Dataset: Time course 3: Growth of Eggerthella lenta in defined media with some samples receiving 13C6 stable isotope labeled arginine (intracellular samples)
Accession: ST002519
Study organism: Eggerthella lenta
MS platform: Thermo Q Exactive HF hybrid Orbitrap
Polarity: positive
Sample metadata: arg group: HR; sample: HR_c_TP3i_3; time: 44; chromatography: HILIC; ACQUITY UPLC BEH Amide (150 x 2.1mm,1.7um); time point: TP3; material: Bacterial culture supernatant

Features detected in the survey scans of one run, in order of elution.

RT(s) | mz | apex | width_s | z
468 | 116.1070 | 1.0e5 | 14 | -
468 | 164.9301 | 6.6e4 | 14 | -
468 | 183.1496 | 5.9e4 | 12 | -
468 | 198.1598 | 4.5e4 | 25 | -
468 | 196.1451 | 3.8e4 | 5 | -
468 | 92.0370 | 2.0e5 | 7 | -
468 | 115.1231 | 1.5e5 | 37 | -
468 | 214.0541 | 6.0e4 | 5 | -
468 | 200.0740 | 5.1e4 | 8 | -
468 | 196.1178 | 4.7e4 | 10 | -
468 | 213.9682 | 4.5e4 | 10 | -
468 | 584.8597 | 4.0e4 | 7 | -
469 | 114.0915 | 2.9e5 | 25 | -
469 | 101.1074 | 2.4e5 | 14 | -
469 | 73.0761 | 1.4e5 | 4 | -
469 | 214.1156 | 1.2e5 | 14 | -
469 | 214.1275 | 6.9e4 | 15 | -
470 | 98.0713 | 1.3e5 | 34 | -
470 | 215.1052 | 1.1e5 | 12 | -
470 | 107.9669 | 9.8e4 | 26 | -
470 | 214.0479 | 6.7e4 | 11 | -
470 | 195.1228 | 5.4e4 | 20 | -
470 | 119.0855 | 4.8e4 | 6 | -
470 | 214.0706 | 3.1e5 | 16 | -
470 | 104.0707 | 2.6e5 | 4 | -
470 | 95.0492 | 2.3e5 | 8 | -
470 | 105.0448 | 1.4e5 | 3 | -
470 | 214.0636 | 1.3e5 | 12 | -
470 | 117.1023 | 1.0e5 | 45 | -
470 | 214.1194 | 9.5e4 | 30 | -
470 | 196.1547 | 5.0e4 | 33 | -
470 | 132.1045 | 4.4e4 | 13 | -
471 | 148.0969 | 5.2e5 | 5 | 1
471 | 92.0369 | 1.6e5 | 3 | -
471 | 197.1684 | 7.9e4 | 10 | -
471 | 96.0808 | 4.1e4 | 23 | -
471 | 470.8127 | 4.0e4 | 15 | -
471 | 206.0668 | 4.0e4 | 12 | -
471 | 241.2281 | 3.9e4 | 9 | -
472 | 113.1074 | 1.4e5 | 34 | -
472 | 159.0267 | 5.4e4 | 8 | -
472 | 226.1922 | 5.4e4 | 15 | -
472 | 198.1941 | 4.8e4 | 29 | -
472 | 87.0934 | 3.8e4 | 6 | -
472 | 214.3122 | 3.6e4 | 8 | -
472 | 198.1961 | 6.5e4 | 13 | -
472 | 139.0503 | 4.3e4 | 6 | -
473 | 90.0551 | 3.4e5 | 10 | 1
473 | 88.0951 | 9.5e4 | 23 | -
473 | 233.1219 | 6.2e4 | 47 | -
473 | 88.1121 | 5.5e4 | 23 | -
473 | 215.0765 | 3.6e4 | 18 | -
473 | 198.1768 | 2.0e5 | 12 | -
473 | 171.1855 | 7.9e4 | 4 | -
473 | 196.1550 | 7.4e4 | 20 | -
473 | 231.1029 | 6.2e4 | 28 | -
474 | 95.0492 | 2.1e5 | 6 | 1
474 | 92.0370 | 1.7e5 | 11 | -
475 | 75.0999 | 4.7e5 | 6 | -
475 | 100.1122 | 1.3e5 | 6 | -
475 | 214.0561 | 8.2e4 | 7 | -
475 | 182.1905 | 4.8e4 | 25 | -
475 | 238.9076 | 3.9e4 | 22 | -
475 | 74.0848 | 3.8e4 | 31 | -
475 | 277.9104 | 3.5e4 | 12 | -
475 | 200.0745 | 4.0e4 | 7 | -
476 | 214.0414 | 5.0e4 | 5 | -
476 | 196.1494 | 3.8e4 | 12 | -
477 | 214.1090 | 2.9e5 | 15 | -
477 | 214.0672 | 1.6e5 | 7 | -
477 | 196.1871 | 5.3e4 | 11 | -
477 | 239.1061 | 4.5e4 | 2 | -
477 | 197.1677 | 7.8e4 | 8 | -
478 | 198.1768 | 2.3e5 | 5 | -
479 | 214.1444 | 2.0e5 | 5 | -
479 | 158.0230 | 1.2e5 | 2 | -
479 | 101.1074 | 1.6e5 | 3 | -
479 | 196.1834 | 5.9e4 | 12 | -
481 | 90.0550 | 5.3e5 | 5 | -
481 | 214.0705 | 2.9e5 | 4 | -
481 | 134.0601 | 4.7e4 | 8 | -
481 | 214.1121 | 1.8e5 | 7 | -
482 | 134.0190 | 5.5e4 | 5 | -
482 | 223.1500 | 1.8e5 | 3 | -
482 | 217.1294 | 4.9e4 | 2 | -
483 | 60.0446 | 3.0e5 | 7 | -
483 | 70.0652 | 2.8e5 | 13 | -
483 | 95.0492 | 2.7e5 | 15 | -
483 | 111.0917 | 2.5e5 | 2 | -
483 | 88.0758 | 2.2e5 | 15 | -
483 | 215.1049 | 1.0e5 | 6 | -
483 | 185.1655 | 3.4e4 | 9 | -
484 | 196.1803 | 1.9e5 | 24 | -
484 | 73.0761 | 1.4e5 | 14 | -
484 | 198.1960 | 6.8e4 | 19 | -
484 | 209.9459 | 5.9e4 | 25 | -
484 | 153.0740 | 5.4e4 | 12 | -
484 | 74.1084 | 4.1e4 | 9 | -
484 | 214.1505 | 1.7e5 | 6 | -
484 | 196.1205 | 5.7e4 | 11 | -
484 | 121.9662 | 3.9e4 | 20 | -
485 | 90.0550 | 4.1e5 | 4 | -
485 | 146.9805 | 2.9e5 | 24 | -
485 | 198.1768 | 2.2e5 | 7 | -
485 | 196.1559 | 8.6e4 | 34 | -
485 | 213.9755 | 4.6e4 | 25 | -
485 | 196.1868 | 4.5e4 | 11 | -
485 | 193.9298 | 4.0e4 | 16 | -
486 | 101.1074 | 1.9e5 | 7 | -
486 | 214.0672 | 1.8e5 | 5 | -
486 | 98.0965 | 6.6e4 | 14 | -
486 | 78.0422 | 4.5e4 | 5 | -
486 | 145.9546 | 4.1e4 | 13 | -
486 | 141.9835 | 3.6e4 | 28 | -
486 | 494.8124 | 1.9e5 | 6 | -
486 | 214.0607 | 1.3e5 | 2 | -
486 | 214.1155 | 1.3e5 | 15 | -
486 | 453.7859 | 5.6e4 | 4 | -
487 | 105.0448 | 1.6e5 | 5 | 1
487 | 214.1223 | 7.2e4 | 7 | -
487 | 138.9955 | 5.9e4 | 9 | -
487 | 213.8686 | 3.7e4 | 6 | -
487 | 190.1230 | 3.7e4 | 37 | -
487 | 214.0335 | 2.8e5 | 15 | -
487 | 111.0918 | 2.4e5 | 9 | 1
487 | 213.2076 | 7.9e4 | 20 | -
487 | 214.9772 | 7.6e4 | 20 | -
488 | 75.0998 | 4.2e5 | 2 | -
488 | 101.1074 | 1.9e5 | 3 | -
488 | 172.9566 | 3.9e4 | 13 | -
488 | 287.8888 | 3.5e4 | 13 | -
488 | 492.8171 | 3.5e4 | 7 | -
488 | 236.9065 | 3.5e4 | 5 | -
489 | 196.1658 | 3.9e5 | 6 | 1
489 | 198.1768 | 2.2e5 | 4 | -
489 | 105.0448 | 1.7e5 | 3 | 1
489 | 101.0791 | 1.1e5 | 52 | -
489 | 215.1050 | 9.7e4 | 6 | -
489 | 158.0346 | 5.1e4 | 16 | -
489 | 199.9754 | 4.8e4 | 13 | -
489 | 139.9634 | 4.8e4 | 77 | -
489 | 195.1229 | 4.3e4 | 17 | -
489 | 159.0266 | 4.0e4 | 7 | -
489 | 214.1468 | 3.0e5 | 48 | 1
489 | 231.1109 | 1.3e5 | 6 | -
489 | 74.0995 | 7.2e4 | 5 | -
489 | 231.1029 | 7.0e4 | 7 | -
489 | 181.9884 | 3.4e4 | 8 | -
490 | 129.1023 | 1.7e5 | 6 | -
490 | 119.0856 | 5.5e4 | 23 | -
490 | 129.0659 | 1.4e5 | 4 | -
491 | 90.0550 | 3.9e5 | 5 | -
491 | 60.0446 | 3.7e5 | 8 | -
491 | 293.9439 | 4.0e4 | 5 | -
492 | 293.0433 | 1.9e5 | 4 | -
492 | 84.0445 | 1.3e5 | 3 | -
492 | 180.1246 | 1.1e5 | 3 | -
492 | 204.9908 | 9.9e4 | 4 | -
492 | 215.1041 | 9.7e4 | 4 | -
492 | 121.0635 | 8.3e4 | 6 | -
492 | 436.0841 | 8.1e4 | 3 | -
492 | 411.0940 | 6.9e4 | 3 | -
492 | 175.1191 | 6.9e4 | 4 | -
492 | 433.0758 | 6.5e4 | 4 | -
492 | 214.1326 | 5.7e4 | 28 | -
492 | 159.0266 | 5.4e4 | 14 | -
492 | 607.0619 | 5.1e4 | 3 | -
492 | 175.1077 | 5.0e4 | 3 | -
492 | 192.1018 | 4.8e4 | 36 | -
492 | 391.0199 | 4.4e4 | 3 | -
492 | 95.0604 | 3.5e4 | 11 | -
492 | 164.0295 | 5.3e5 | 5 | 1
492 | 181.1390 | 3.3e5 | 4 | -
492 | 214.0306 | 2.8e5 | 12 | -
492 | 70.0652 | 2.4e5 | 4 | -
492 | 122.0813 | 2.3e5 | 6 | -
492 | 131.1181 | 2.2e5 | 62 | -
492 | 101.1074 | 2.0e5 | 6 | -
492 | 434.0835 | 1.8e5 | 3 | -
492 | 315.0252 | 1.8e5 | 4 | -
492 | 412.1017 | 1.5e5 | 3 | -
492 | 219.9908 | 1.4e5 | 6 | -
492 | 249.0170 | 1.3e5 | 4 | -
492 | 456.0658 | 8.7e4 | 4 | -
492 | 77.0373 | 8.1e4 | 2 | -
492 | 112.0870 | 8.1e4 | 4 | -
492 | 414.1022 | 7.8e4 | 4 | -
492 | 305.0702 | 7.0e4 | 5 | -
492 | 196.1180 | 5.4e4 | 19 | -
492 | 146.0271 | 5.2e4 | 4 | -
492 | 585.0791 | 4.3e4 | 2 | -
492 | 183.1498 | 4.3e4 | 17 | -
492 | 271.9618 | 3.6e4 | 4 | -
493 | 203.1139 | 3.0e5 | 3 | -
493 | 214.1087 | 3.0e5 | 3 | -
493 | 214.1498 | 2.1e5 | 2 | -
493 | 215.1042 | 8.8e4 | 10 | -
493 | 208.1310 | 7.3e4 | 2 | -
493 | 173.0921 | 5.5e4 | 2 | -
493 | 213.9677 | 4.4e4 | 14 | -
